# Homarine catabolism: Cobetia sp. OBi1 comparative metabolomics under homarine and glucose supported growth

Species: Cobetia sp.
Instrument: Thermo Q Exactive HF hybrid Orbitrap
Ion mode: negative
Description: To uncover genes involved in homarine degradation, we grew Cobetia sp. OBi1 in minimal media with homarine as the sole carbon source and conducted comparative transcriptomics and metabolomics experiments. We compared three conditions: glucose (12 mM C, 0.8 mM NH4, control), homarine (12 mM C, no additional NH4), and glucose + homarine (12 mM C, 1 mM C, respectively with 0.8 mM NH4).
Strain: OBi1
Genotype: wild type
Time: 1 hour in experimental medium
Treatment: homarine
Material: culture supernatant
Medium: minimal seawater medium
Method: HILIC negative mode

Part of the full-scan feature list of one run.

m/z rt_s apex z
170.009 728 1.0e5 -
90.009 728 9.9e4 -
172.062 728 7.5e4 -
212.238 728 6.9e4 -
123.901 728 6.0e4 -
161.045 729 2.8e5 -
182.009 729 1.3e5 -
189.078 729 1.2e5 -
238.949 729 7.8e4 -
115.003 729 5.9e4 -
133.984 730 6.9e4 -
96.969 730 5.7e4 -
215.083 730 5.4e4 -
211.914 730 5.2e4 -
94.029 730 1.4e5 -
61.027 730 8.6e4 -
128.035 730 8.6e4 -
89.023 730 6.7e4 -
158.016 730 6.0e4 -
123.929 730 5.5e4 -
92.024 732 2.8e5 -
68.013 732 2.8e5 -
66.009 732 1.9e5 -
173.083 732 1.2e5 -
65.997 732 1.1e5 -
93.008 732 9.3e4 -
61.036 732 7.0e4 -
135.035 734 5.7e4 -
339.201 736 6.2e4 -
227.202 736 4.2e4 -
157.011 737 1.1e5 -
129.055 737 7.3e4 -
335.048 738 1.0e5 -
96.008 738 8.6e4 -
123.055 739 2.2e5 -
144.056 739 8.5e4 -
87.019 740 9.1e4 -
200.997 740 8.4e4 -
167.002 740 6.2e4 -
191.019 741 9.2e4 -
351.143 742 7.5e4 -
406.903 742 5.8e4 -
61.026 743 8.3e4 -
146.072 743 7.4e4 -
129.030 743 5.9e4 -
172.007 743 5.6e4 -
228.982 744 1.1e5 -
391.097 744 7.8e4 -
161.009 744 6.9e4 -
194.997 745 8.0e4 -
236.971 745 7.9e4 -
123.901 745 6.5e4 -
277.072 745 5.2e4 -
375.132 745 3.0e5 -
375.119 745 2.0e5 -
177.078 745 9.6e4 -
108.039 745 5.6e4 -
591.249 746 2.7e5 -
143.071 746 5.3e4 -
181.014 747 1.4e5 -
415.143 747 7.0e4 -
63.961 747 4.7e4 -
215.083 749 6.1e4 -
245.013 750 1.5e5 -
415.112 750 9.9e4 -
144.975 750 6.4e4 -
212.132 751 8.6e4 -
297.154 752 8.0e4 -
339.201 752 7.4e4 -
473.283 752 5.8e4 -
65.013 753 4.0e5 -
68.013 753 3.6e5 -
82.029 753 3.3e5 -
120.056 753 2.9e5 -
122.035 753 2.2e5 -
61.027 753 8.9e4 -
198.078 753 8.4e4 -
134.071 757 6.1e4 -
200.997 757 6.1e4 -
280.906 757 4.3e4 -
172.007 757 4.1e4 -
246.930 758 8.0e4 -
61.001 760 2.3e5 -
166.022 760 6.8e4 -
122.035 761 1.3e5 -
293.177 761 9.6e4 -
187.062 761 7.6e4 -
146.072 761 6.4e4 -
190.975 761 5.2e4 -
124.017 761 5.0e4 -
175.024 761 4.3e4 -
138.977 762 1.2e5 -
115.003 762 1.0e5 -
163.024 762 6.7e4 -
61.027 763 7.0e4 -
61.005 763 5.0e4 -
212.018 764 1.2e5 -
141.000 765 3.2e5 -
68.024 766 6.9e4 -
131.036 767 2.9e5 -
136.051 767 2.8e5 -
122.035 767 2.2e5 -
61.017 767 1.5e5 -
108.019 767 1.4e5 -
93.008 767 1.1e5 -
116.024 767 9.1e4 -
152.035 767 8.1e4 -
194.940 767 6.4e4 -
112.985 767 6.3e4 -
158.047 767 4.9e4 -
120.056 768 3.8e5 -
130.040 768 2.8e5 -
118.040 768 2.8e5 -
133.051 768 2.1e5 -
157.051 768 1.9e5 -
148.961 768 1.4e5 -
177.078 768 1.3e5 -
144.056 768 1.2e5 -
212.132 768 1.1e5 -
61.017 768 9.7e4 -
133.040 768 7.2e4 -
190.073 768 6.8e4 -
96.008 768 6.6e4 -
170.028 768 4.8e4 -
133.984 769 7.2e4 -
158.016 769 7.2e4 -
336.899 769 6.7e4 -
276.932 769 6.0e4 -
215.083 769 5.4e4 -
121.044 769 5.4e4 -
215.002 770 2.0e5 -
61.027 770 8.7e4 -
93.034 771 2.3e5 -
152.986 771 2.0e5 -
339.201 771 7.9e4 -
99.008 771 7.3e4 -
122.967 771 4.9e4 -
212.876 772 1.6e5 -
211.278 772 1.6e5 -
238.949 772 9.8e4 -
134.981 772 7.5e4 -
155.988 773 1.3e5 -
146.024 773 9.1e4 -
170.004 774 9.6e4 -
222.915 774 7.4e4 -
99.988 775 2.0e5 -
181.014 775 1.0e5 -
117.091 775 8.3e4 -
61.024 775 6.6e4 -
123.927 776 4.9e4 -
150.067 777 3.0e5 -
132.983 777 2.3e5 -
110.035 777 2.2e5 -
65.997 777 1.4e5 -
90.009 777 1.4e5 -
173.046 777 1.1e5 -
121.040 777 9.3e4 -
134.072 777 8.2e4 -
68.013 778 2.8e5 -
174.974 778 6.4e4 -
108.056 778 5.1e4 -
215.082 778 4.6e4 -
77.968 779 7.5e4 -
78.958 779 5.3e4 -
246.930 780 9.1e4 -
172.007 780 6.6e4 -
227.202 780 4.5e4 -
129.030 781 8.4e4 -
160.051 782 7.4e4 -
152.035 782 6.7e4 -
96.056 783 1.1e5 -
135.035 783 9.6e4 -
137.035 783 8.2e4 -
71.013 783 7.6e4 -
172.976 785 1.3e5 -
198.955 785 1.1e5 -
61.027 787 8.1e4 -
239.088 787 7.7e4 -
337.907 787 4.7e4 -
134.960 788 8.1e4 -
78.966 789 6.0e4 -
222.915 789 5.6e4 -
124.017 789 4.5e4 -
199.170 790 1.2e5 -
65.997 790 1.1e5 -
297.154 790 6.9e4 -
63.961 790 6.5e4 -
215.082 790 7.2e4 -
190.975 790 6.3e4 -
161.046 790 5.4e4 -
227.202 790 5.2e4 -
180.958 791 1.9e5 -
189.981 791 1.3e5 -
100.039 791 9.5e4 -
258.922 792 1.3e5 -
158.016 793 6.5e4 -
61.027 793 6.5e4 -
180.981 794 2.1e5 -
61.036 794 7.3e4 -
61.017 795 1.7e5 -
